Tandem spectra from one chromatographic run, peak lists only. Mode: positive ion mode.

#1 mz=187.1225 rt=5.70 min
88.022|0.25
123.965|0.12
132.907|0.05
187.123|1.00

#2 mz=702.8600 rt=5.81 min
57.948|0.03
62.959|0.03
90.977|0.62
155.030|0.04
158.964|0.63
226.951|1.00
289.170|0.04
294.938|0.06
362.926|0.16

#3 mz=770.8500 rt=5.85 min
90.977|0.57
154.175|0.02
154.966|0.02
158.964|0.61
195.006|0.02
226.951|1.00
362.924|0.03
386.688|0.03
493.421|0.03

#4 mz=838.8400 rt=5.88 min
90.977|0.53
104.931|0.04
158.964|0.56
226.951|1.00
362.929|0.08
430.913|0.05

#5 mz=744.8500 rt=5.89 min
64.978|0.76
79.996|0.06
101.131|0.06
158.965|0.08
200.952|1.00
205.013|0.06
336.928|0.27
450.190|0.06

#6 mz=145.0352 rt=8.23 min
78.997|0.04
84.960|0.13
97.008|0.08
104.008|0.03
121.966|0.12
122.019|1.00

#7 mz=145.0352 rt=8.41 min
84.960|0.10
97.008|0.09
104.009|0.03
121.966|0.11
122.019|1.00

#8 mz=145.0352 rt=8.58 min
84.960|0.12
97.008|0.09
104.009|0.04
121.966|0.11
122.019|1.00

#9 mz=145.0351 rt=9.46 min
84.960|0.12
97.008|0.09
102.970|0.03
104.008|0.03
121.966|0.10
122.019|1.00

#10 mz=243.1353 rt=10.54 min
112.993|0.07
144.006|0.06
219.209|0.06
243.136|1.00

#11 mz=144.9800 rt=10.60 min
62.929|0.20
103.955|0.13
121.966|1.00
144.982|0.04

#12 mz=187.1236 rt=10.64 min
59.089|0.02
82.008|0.02
83.086|0.05
88.022|0.36
122.965|0.13
187.123|1.00

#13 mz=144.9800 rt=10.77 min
62.929|0.18
103.955|0.13
121.966|1.00
144.982|0.04

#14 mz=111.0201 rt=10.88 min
64.026|0.48
70.065|0.79
87.004|1.00
88.004|0.47

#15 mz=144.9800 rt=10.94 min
62.929|0.21
103.955|0.15
121.966|1.00
144.982|0.04

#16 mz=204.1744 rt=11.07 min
52.059|0.02
72.937|0.04
103.108|0.03
113.964|1.00
131.974|0.37
154.990|0.09
190.913|0.02
204.175|0.55

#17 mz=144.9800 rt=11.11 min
62.929|0.18
103.955|0.14
120.965|0.02
121.966|1.00
144.982|0.05

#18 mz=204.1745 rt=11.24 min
76.002|0.04
113.964|0.91
131.975|0.41
134.150|0.05
204.174|1.00

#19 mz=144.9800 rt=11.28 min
62.929|0.20
103.955|0.12
120.965|0.04
121.966|1.00
144.982|0.05

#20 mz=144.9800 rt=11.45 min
62.929|0.17
103.955|0.12
120.965|0.03
121.966|1.00
144.982|0.05

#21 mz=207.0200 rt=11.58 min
115.964|1.00
133.975|0.34
165.991|0.05
184.001|0.05

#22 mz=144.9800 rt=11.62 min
62.929|0.16
103.955|0.12
121.966|1.00
144.982|0.04

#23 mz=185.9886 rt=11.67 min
90.322|0.16
97.476|0.17
122.965|1.00
144.228|0.17
150.509|0.19
182.562|0.16

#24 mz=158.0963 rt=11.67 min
71.052|0.05
76.933|0.07
78.950|0.04
117.959|0.24
153.109|0.06
158.096|1.00

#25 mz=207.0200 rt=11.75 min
115.964|1.00
133.974|0.29
165.991|0.10
184.001|0.14

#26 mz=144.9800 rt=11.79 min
62.929|0.17
103.955|0.14
120.965|0.07
121.966|1.00

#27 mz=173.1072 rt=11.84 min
57.065|0.02
118.968|0.11
149.940|0.06
170.122|0.03
173.107|1.00

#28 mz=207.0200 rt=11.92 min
115.964|1.00
116.972|0.03
133.974|0.29
151.081|0.02
165.991|0.03
184.002|0.10
187.825|0.02
187.861|0.02
191.101|0.02

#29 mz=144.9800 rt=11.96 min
62.929|0.21
103.956|0.13
120.965|0.05
121.966|1.00
144.982|0.02

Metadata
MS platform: Q Exactive
Study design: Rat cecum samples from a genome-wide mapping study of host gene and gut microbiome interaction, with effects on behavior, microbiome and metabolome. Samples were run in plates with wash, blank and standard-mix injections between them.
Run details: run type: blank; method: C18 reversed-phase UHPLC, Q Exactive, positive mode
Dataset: SEED - Rat Cecum
